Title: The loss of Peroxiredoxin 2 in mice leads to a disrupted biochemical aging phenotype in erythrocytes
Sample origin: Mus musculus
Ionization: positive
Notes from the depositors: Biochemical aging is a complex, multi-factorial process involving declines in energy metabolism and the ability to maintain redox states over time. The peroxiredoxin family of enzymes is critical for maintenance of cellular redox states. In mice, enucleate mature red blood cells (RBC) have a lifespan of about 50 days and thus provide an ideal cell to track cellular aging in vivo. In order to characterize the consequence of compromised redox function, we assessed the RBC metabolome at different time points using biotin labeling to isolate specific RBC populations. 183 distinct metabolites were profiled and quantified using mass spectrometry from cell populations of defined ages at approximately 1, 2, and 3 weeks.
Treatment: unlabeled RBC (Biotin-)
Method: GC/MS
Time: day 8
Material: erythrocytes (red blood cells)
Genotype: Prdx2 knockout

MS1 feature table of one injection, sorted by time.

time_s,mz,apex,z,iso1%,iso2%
201,98.7,8.5e4,-,-,-
201,283.1,7.3e4,-,-,-
202,189.1,2.1e5,-,-,-
202,205.2,1.3e5,-,-,-
202,206.2,1.1e5,-,-,-
202,204.2,3.1e5,-,-,-
202,133.1,2.4e5,1,14,10
202,65.5,2.3e5,-,-,-
202,52.1,2.0e5,-,-,-
202,113.2,1.3e5,-,-,-
202,202.0,1.3e5,-,-,-
202,132.1,1.2e5,-,-,-
202,67.1,1.0e5,-,-,-
202,104.8,9.5e4,-,-,-
202,119.2,1.4e5,-,-,-
203,200.1,1.1e5,-,-,-
203,96.3,8.6e4,-,-,-
203,169.7,1.3e5,-,-,-
203,50.5,1.0e5,-,-,-
203,221.3,7.8e4,-,-,-
203,51.2,7.5e4,-,-,-
203,53.3,7.7e4,-,-,-
204,99.3,1.9e5,-,-,-
204,84.4,1.3e5,-,-,-
204,237.0,1.4e5,1,22,-
204,88.2,1.1e5,-,-,-
204,154.9,7.3e4,-,-,-
204,62.0,7.1e4,-,-,-
204,54.1,3.4e5,-,-,-
204,104.1,2.9e5,-,-,-
204,175.2,2.5e5,1,19,-
204,141.3,2.4e5,-,-,-
204,114.2,2.3e5,-,-,-
204,67.0,1.6e5,-,-,-
204,88.0,1.0e5,-,-,-
204,156.4,9.4e4,-,-,-
204,129.0,8.6e4,-,-,-
204,113.2,8.6e4,-,-,-
204,190.2,8.3e4,-,-,-
204,53.1,1.9e5,-,-,-
204,84.1,1.8e5,-,-,-
204,89.1,1.6e5,-,-,-
204,99.0,1.2e5,-,-,-
204,128.1,9.2e4,-,-,-
204,96.9,8.4e4,-,-,-
205,241.1,1.5e5,-,-,-
205,280.7,1.5e5,-,-,-
205,267.1,1.4e5,-,-,-
205,265.0,7.5e4,-,-,-
206,132.7,7.2e4,-,-,-
206,129.3,1.4e5,-,-,-
206,157.5,1.2e5,-,-,-
206,173.3,1.2e5,-,-,-
207,119.4,9.1e4,-,-,-
207,280.7,8.4e4,-,-,-
208,92.8,7.0e4,-,-,-
209,177.2,2.2e5,1,15,-
209,159.2,9.0e4,-,-,-
209,79.6,3.5e5,-,-,-
209,115.1,3.4e5,-,-,-
209,158.1,3.1e5,-,-,-
209,190.2,2.8e5,-,-,-
209,85.3,2.6e5,-,-,-
209,103.1,2.0e5,-,-,-
209,129.3,2.0e5,-,-,-
209,132.1,1.9e5,-,-,-
209,84.1,1.4e5,-,-,-
209,80.5,9.9e4,-,-,-
209,83.1,8.7e4,-,-,-
209,97.5,7.2e4,-,-,-
209,78.9,7.2e4,-,-,-
210,237.1,2.4e5,-,-,-
210,191.1,1.6e5,-,-,-
210,206.3,1.4e5,-,-,-
210,95.0,7.3e4,-,-,-
210,133.1,1.2e5,-,-,-
210,85.0,3.0e5,-,-,-
210,111.4,1.8e5,-,-,-
210,67.3,1.3e5,-,-,-
210,133.7,8.2e4,-,-,-
210,51.1,7.7e4,-,-,-
211,68.1,2.9e5,-,-,-
211,52.0,7.3e4,-,-,-
212,162.1,3.5e5,-,-,-
212,178.2,3.5e5,1,18,15
212,150.3,8.7e4,-,-,-
212,168.0,7.5e4,-,-,-
212,155.0,2.8e5,-,-,-
212,186.2,2.4e5,-,-,-
212,111.0,1.2e5,-,-,-
213,78.8,1.0e5,-,-,-
213,50.3,9.9e4,-,-,-
213,63.1,9.1e4,-,-,-
213,174.2,2.0e5,-,-,-
213,97.0,1.3e5,-,-,-
213,67.0,1.3e5,-,-,-
213,138.9,9.4e4,-,-,-
213,65.3,7.4e4,-,-,-
213,68.1,3.1e5,-,-,-
213,155.4,3.1e5,-,-,-
